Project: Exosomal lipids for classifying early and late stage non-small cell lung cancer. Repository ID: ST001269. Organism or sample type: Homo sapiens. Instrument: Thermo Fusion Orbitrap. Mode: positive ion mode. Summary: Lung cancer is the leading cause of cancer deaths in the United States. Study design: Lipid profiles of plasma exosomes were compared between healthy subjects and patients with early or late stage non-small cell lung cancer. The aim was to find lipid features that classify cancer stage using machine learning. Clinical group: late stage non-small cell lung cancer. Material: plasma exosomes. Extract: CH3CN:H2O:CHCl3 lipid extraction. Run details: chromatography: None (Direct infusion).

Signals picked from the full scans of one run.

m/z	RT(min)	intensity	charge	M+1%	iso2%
358.308	2.53	3.1e4	-	-	-
352.898	2.62	8.5e4	-	-	-
674.593	2.62	6.5e4	-	-	-
515.891	2.62	4.7e4	-	-	-
446.123	2.62	4.0e4	-	-	-
257.247	2.62	4.0e4	-	-	-
310.201	2.62	3.8e4	-	-	-
669.180	2.62	3.8e4	-	-	-
723.684	2.62	3.6e4	-	-	-
558.857	2.71	9.1e4	-	-	-
216.923	2.71	8.9e4	-	-	-
626.844	2.71	7.6e4	-	-	-
828.810	2.71	7.2e4	-	-	-
694.832	2.71	6.1e4	-	-	-
932.864	2.71	6.1e4	-	-	-
490.869	2.71	5.7e4	-	-	-
630.804	2.71	4.9e4	-	-	-
422.882	2.71	4.8e4	-	-	-
629.862	2.71	4.8e4	-	-	-
546.831	2.71	4.6e4	-	-	-
719.854	2.71	4.2e4	-	-	-
465.143	2.71	3.4e4	-	-	-
906.826	2.80	7.4e4	-	-	-
1216.352	2.80	6.9e4	-	-	-
605.067	2.80	6.4e4	3	96	-
413.266	2.80	4.8e4	-	-	-
663.855	2.80	4.6e4	-	-	-
356.070	2.80	3.9e4	-	-	-
432.238	2.80	3.7e4	-	-	-
204.084	2.80	3.6e4	-	-	-
575.717	2.80	3.3e4	-	-	-
877.805	2.89	6.7e5	-	-	-
549.507	2.89	3.8e5	-	-	-
761.588	2.89	2.6e5	-	-	-
822.754	2.89	1.1e5	-	-	-
447.117	2.89	7.3e4	-	-	-
789.620	2.89	6.8e4	-	-	-
804.551	2.89	6.3e4	-	-	-
476.199	2.89	5.3e4	-	-	-
879.812	2.89	4.4e4	-	-	-
905.827	2.89	4.0e4	-	-	-
767.534	2.98	5.8e4	-	-	-
808.585	3.07	1.3e5	-	-	-
553.459	3.16	2.0e5	-	-	-
550.511	3.16	6.8e4	-	-	-
569.433	3.16	6.5e4	-	-	-
590.726	3.16	5.5e4	-	-	-
1008.908	3.16	5.3e4	1	81	-
525.374	3.16	4.7e4	-	-	-
993.743	3.16	4.1e4	-	-	-
920.770	3.16	3.8e4	-	-	-
855.741	3.25	9.0e4	-	-	-
917.699	3.25	4.7e4	-	-	-
620.077	3.25	4.7e4	-	-	-
271.319	3.25	4.1e4	-	-	-
848.770	3.34	6.0e5	-	-	-
822.754	3.34	1.3e5	-	-	-
686.418	3.34	7.2e4	-	-	-
315.309	3.34	6.0e4	-	-	-
687.442	3.34	5.8e4	-	-	-
785.653	3.34	5.6e4	-	-	-
582.464	3.34	5.4e4	-	-	-
1216.324	3.34	4.7e4	-	-	-
1022.770	3.34	4.4e4	-	-	-
772.585	3.34	4.4e4	-	-	-
795.609	3.34	4.2e4	-	-	-
924.750	3.34	4.2e4	-	-	-
701.559	3.34	3.9e4	-	-	-
669.629	3.34	3.6e4	-	-	-
551.381	3.34	3.5e4	-	-	-
877.805	3.43	7.3e5	-	-	-
905.836	3.43	2.8e5	-	-	-
590.392	3.43	5.7e4	-	-	-
475.415	3.43	5.3e4	-	-	-
605.585	3.43	4.0e4	-	-	-
879.741	3.52	4.4e5	-	-	-
903.820	3.61	7.6e5	-	-	-
731.606	3.61	5.4e4	-	-	-
559.517	3.61	4.1e4	-	-	-
812.608	3.70	5.2e4	-	-	-
742.575	3.70	4.0e4	-	-	-
696.607	3.70	3.8e4	-	-	-
296.295	3.70	3.7e4	-	-	-
257.247	3.79	4.3e4	-	-	-
300.202	3.88	2.9e5	-	-	-
884.776	3.88	4.4e4	-	-	-
308.243	3.88	4.1e4	-	-	-
431.917	3.97	4.8e4	-	-	-
441.298	3.97	4.3e4	-	-	-
813.620	4.06	5.0e4	-	-	-
877.805	4.15	6.9e5	-	-	-
905.836	4.15	2.6e5	-	-	-
909.779	4.15	5.8e4	-	-	-
362.328	4.15	5.0e4	-	-	-
599.390	4.15	4.9e4	-	-	-
670.444	4.15	4.5e4	-	-	-
185.117	4.15	4.5e4	-	-	-
217.180	4.15	4.5e4	-	-	-
388.394	4.15	3.7e4	-	-	-
575.717	4.15	3.6e4	-	-	-
1216.724	4.24	6.8e4	-	-	-
856.745	4.24	5.8e4	-	-	-
744.852	4.24	4.5e4	-	-	-
317.215	4.24	4.3e4	-	-	-
356.069	4.24	3.9e4	-	-	-
239.162	4.24	3.7e4	-	-	-
465.218	4.33	5.0e4	-	-	-
356.372	4.33	4.1e4	-	-	-
346.295	4.33	4.0e4	-	-	-
173.449	4.42	1.4e5	-	-	-
703.867	4.42	5.1e4	-	-	-
742.575	4.42	5.0e4	-	-	-
629.862	4.42	4.8e4	-	-	-
974.813	4.42	4.6e4	-	-	-
796.739	4.42	4.5e4	-	-	-
242.211	4.42	3.5e4	-	-	-
708.820	4.51	8.1e4	-	-	-
567.892	4.51	6.9e4	-	-	-
573.161	4.51	6.0e4	-	-	-
600.882	4.51	5.0e4	-	-	-
490.869	4.51	4.9e4	-	-	-
905.748	4.60	8.1e4	-	-	-
883.772	4.60	6.2e4	-	-	-
310.241	4.60	5.8e4	-	-	-
308.243	4.60	4.0e4	-	-	-
310.201	4.60	3.8e4	-	-	-
709.136	4.69	4.9e4	-	-	-
537.169	4.69	4.9e4	-	-	-
905.836	4.78	2.7e5	-	-	-
834.601	4.78	6.1e4	-	-	-
697.849	4.78	3.8e4	-	-	-
583.879	4.87	5.6e4	-	-	-
590.726	4.87	5.6e4	-	-	-
499.905	4.87	5.5e4	-	-	-
651.866	4.87	4.5e4	-	-	-
381.298	4.87	4.0e4	-	-	-
905.757	4.96	4.4e5	-	-	-
635.879	4.96	6.8e4	-	-	-
668.870	4.96	5.3e4	-	-	-
744.590	4.96	5.2e4	-	-	-
776.807	4.96	5.0e4	-	-	-
636.556	4.96	4.6e4	-	-	-
777.123	4.96	4.5e4	-	-	-
674.593	4.96	4.4e4	-	-	-
879.741	5.05	4.1e5	-	-	-
1216.667	5.05	6.9e4	-	-	-
515.891	5.05	6.0e4	-	-	-
200.201	5.05	5.9e4	-	-	-
492.884	5.05	4.9e4	-	-	-
888.802	5.14	4.8e4	-	-	-
767.534	5.14	4.7e4	-	-	-
290.296	5.14	4.5e4	-	-	-
897.731	5.23	5.4e4	-	-	-
560.872	5.23	5.4e4	-	-	-
368.883	5.23	5.2e4	-	-	-
447.904	5.23	5.2e4	-	-	-
628.859	5.23	4.9e4	-	-	-
822.754	5.32	1.3e5	-	-	-
512.504	5.32	5.4e4	-	-	-
739.650	5.32	5.3e4	-	-	-
352.321	5.32	5.2e4	-	-	-
194.147	5.32	4.6e4	-	-	-
766.575	5.32	4.2e4	-	-	-
905.836	5.41	2.9e5	-	-	-
808.585	5.41	1.2e5	-	-	-
1216.409	5.41	5.9e4	-	-	-
328.205	5.41	5.2e4	-	-	-
877.805	5.50	7.8e5	-	-	-
433.331	5.50	5.0e4	-	-	-
284.258	5.50	4.9e4	-	-	-
909.788	5.59	1.1e5	-	-	-
883.769	5.59	7.2e4	-	-	-
736.433	5.59	4.7e4	-	-	-
901.805	5.68	1.3e6	-	-	-
879.741	5.68	4.3e5	-	-	-
905.836	5.68	2.9e5	-	-	-
761.588	5.68	2.7e5	-	-	-
879.820	5.68	1.9e5	-	-	-
786.592	5.68	6.5e4	-	-	-
903.833	5.68	5.6e4	-	-	-
619.743	5.68	5.1e4	-	-	-
894.703	5.68	5.0e4	-	-	-
1022.770	5.68	4.2e4	-	-	-
214.253	5.68	4.0e4	-	-	-
202.078	5.77	2.9e6	-	-	-
299.306	5.77	7.3e4	-	-	-
936.750	5.77	6.4e4	-	-	-
259.282	5.77	6.2e4	-	-	-
587.549	5.77	5.5e4	-	-	-
410.472	5.77	5.3e4	-	-	-
742.575	5.77	5.1e4	-	-	-
772.585	5.77	4.9e4	-	-	-
185.117	5.77	4.7e4	-	-	-
740.552	5.77	4.7e4	-	-	-
207.138	5.77	4.6e4	-	-	-
521.424	5.77	4.5e4	-	-	-
540.330	5.85	8.7e4	-	-	-
496.304	5.85	7.2e4	-	-	-
497.343	5.85	5.8e4	-	-	-
574.380	5.85	5.5e4	-	-	-
310.240	5.85	5.3e4	-	-	-
825.694	5.85	5.2e4	-	-	-
594.601	5.85	4.9e4	-	-	-
567.892	5.94	5.8e4	-	-	-
875.710	5.94	5.3e4	-	-	-
606.370	6.03	7.8e4	-	-	-
697.658	6.03	6.6e4	-	-	-
1216.447	6.03	5.9e4	-	-	-
530.354	6.03	5.2e4	-	-	-
683.490	6.03	4.4e4	-	-	-
848.770	6.12	6.0e5	-	-	-
604.354	6.12	2.4e5	1	29	-
472.275	6.12	2.2e5	1	27	-
608.385	6.12	1.9e5	1	41	-
648.380	6.12	1.9e5	1	31	-
692.406	6.12	9.8e4	-	-	-
228.232	6.12	6.1e4	-	-	-
565.450	6.12	5.9e4	-	-	-
452.278	6.12	5.6e4	-	-	-
759.587	6.12	5.6e4	-	-	-
767.535	6.12	5.4e4	-	-	-
788.537	6.12	5.0e4	-	-	-
298.274	6.12	4.5e4	-	-	-
786.601	6.21	1.6e6	-	-	-
560.328	6.21	3.1e5	-	-	-
516.302	6.21	3.0e5	1	26	-
518.317	6.21	1.2e5	-	-	-
855.741	6.21	9.4e4	-	-	-
494.405	6.21	8.2e4	-	-	-
907.713	6.21	8.2e4	-	-	-
584.357	6.21	8.1e4	-	-	-
566.463	6.21	7.2e4	-	-	-
610.489	6.21	6.5e4	-	-	-
776.599	6.21	6.2e4	-	-	-
310.241	6.21	5.9e4	-	-	-
787.669	6.21	5.8e4	-	-	-
485.290	6.21	5.6e4	-	-	-
540.535	6.21	5.4e4	-	-	-
813.620	6.21	4.9e4	-	-	-
696.438	6.21	4.4e4	-	-	-
879.820	6.30	2.0e5	-	-	-
294.240	6.39	5.2e4	-	-	-
578.338	6.48	5.0e4	-	-	-
173.449	6.57	7.5e4	-	-	-
1196.824	6.57	5.1e4	-	-	-
573.160	6.57	4.7e4	-	-	-
612.432	6.66	6.8e4	-	-	-
328.205	6.66	5.9e4	-	-	-
785.653	6.66	5.5e4	-	-	-
570.458	6.75	6.9e4	-	-	-
565.502	6.75	5.7e4	-	-	-
609.477	6.75	5.3e4	-	-	-
278.211	6.75	5.1e4	-	-	-
903.820	6.84	8.0e5	-	-	-
531.468	6.84	6.9e4	-	-	-
744.510	6.84	5.9e4	-	-	-
670.510	6.84	5.6e4	-	-	-
283.263	6.84	5.1e4	-	-	-
491.410	6.84	5.0e4	-	-	-
372.231	6.84	4.8e4	-	-	-
877.805	6.93	7.1e5	-	-	-
879.741	6.93	4.6e5	-	-	-
905.836	6.93	3.0e5	-	-	-
1008.908	6.93	4.6e4	-	-	-
875.710	6.93	4.0e4	-	-	-
580.494	7.02	6.1e4	-	-	-
709.136	7.02	5.4e4	-	-	-
185.117	7.02	4.5e4	-	-	-
879.741	7.29	3.7e5	-	-	-
490.869	7.29	5.3e4	-	-	-
431.917	7.38	5.1e4	-	-	-
465.218	7.38	5.0e4	-	-	-
668.870	7.38	4.9e4	-	-	-
703.867	7.38	4.9e4	-	-	-
447.904	7.47	5.0e4	-	-	-
300.895	7.47	4.9e4	-	-	-
903.820	7.56	6.6e5	-	-	-
905.836	7.56	2.4e5	-	-	-
651.866	7.74	5.2e4	-	-	-
848.770	7.83	5.4e5	-	-	-
879.741	7.83	3.5e5	-	-	-
1216.154	7.83	7.2e4	-	-	-
251.164	7.83	5.5e4	-	-	-
223.096	7.83	5.3e4	-	-	-
562.816	7.83	4.3e4	-	-	-
283.263	7.83	4.1e4	-	-	-
287.222	7.83	4.1e4	-	-	-
530.465	7.92	4.0e5	-	-	-
761.588	7.92	2.7e5	-	-	-
432.360	7.92	8.8e4	-	-	-
426.311	7.92	8.7e4	-	-	-
505.425	7.92	7.6e4	-	-	-
280.263	7.92	5.7e4	-	-	-
303.193	7.92	5.1e4	-	-	-
309.279	7.92	4.7e4	-	-	-
903.820	8.01	7.9e5	-	-	-
877.805	8.01	7.1e5	-	-	-
578.514	8.01	3.2e5	-	-	-
473.399	8.01	1.9e5	1	34	-
404.329	8.01	1.6e5	-	-	-
582.465	8.01	1.1e5	-	-	-
284.295	8.01	7.4e4	-	-	-
533.457	8.01	6.3e4	-	-	-
454.342	8.01	6.0e4	-	-	-
611.501	8.01	5.9e4	-	-	-
563.467	8.01	5.9e4	-	-	-
631.437	8.01	5.7e4	-	-	-
367.196	8.01	5.4e4	-	-	-
406.326	8.01	5.4e4	-	-	-
191.107	8.01	5.1e4	-	-	-
240.152	8.01	4.6e4	-	-	-
521.424	8.01	4.5e4	-	-	-
354.337	8.01	4.4e4	-	-	-
253.143	8.01	4.1e4	-	-	-
255.123	8.01	4.1e4	-	-	-
619.743	8.10	6.4e4	-	-	-
1216.114	8.10	5.3e4	-	-	-
744.852	8.10	4.8e4	-	-	-
312.326	8.28	4.0e4	-	-	-
877.805	8.37	6.5e5	-	-	-
879.741	8.37	4.1e5	-	-	-
879.820	8.37	2.0e5	-	-	-
917.700	8.37	4.2e4	-	-	-
173.449	8.46	1.3e5	-	-	-
310.241	8.55	4.7e4	-	-	-
823.679	8.64	5.6e4	-	-	-
856.745	8.64	5.4e4	-	-	-
413.266	8.64	4.2e4	-	-	-
362.328	8.64	4.0e4	-	-	-
905.836	8.82	3.4e5	-	-	-
537.169	8.82	5.5e4	-	-	-
315.309	8.82	5.0e4	-	-	-
634.418	8.82	4.9e4	-	-	-
521.424	8.91	4.3e4	-	-	-
920.770	8.91	4.2e4	-	-	-
742.575	9.00	4.5e4	-	-	-
296.225	9.00	4.3e4	-	-	-
879.820	9.09	2.0e5	-	-	-
668.870	9.09	4.7e4	-	-	-
696.847	9.09	4.5e4	-	-	-
499.905	9.27	5.1e4	-	-	-
614.819	9.27	3.8e4	-	-	-
368.883	9.36	5.2e4	-	-	-
492.884	9.36	5.0e4	-	-	-
447.904	9.36	4.9e4	-	-	-
694.832	9.36	4.9e4	-	-	-
736.857	9.36	4.8e4	-	-	-
601.192	9.36	4.2e4	-	-	-
879.820	9.71	1.9e5	-	-	-
352.321	9.80	5.1e4	-	-	-
894.703	9.80	4.4e4	-	-	-
877.805	10.07	7.4e5	-	-	-
584.356	10.07	5.5e4	-	-	-
204.084	10.07	3.7e4	-	-	-
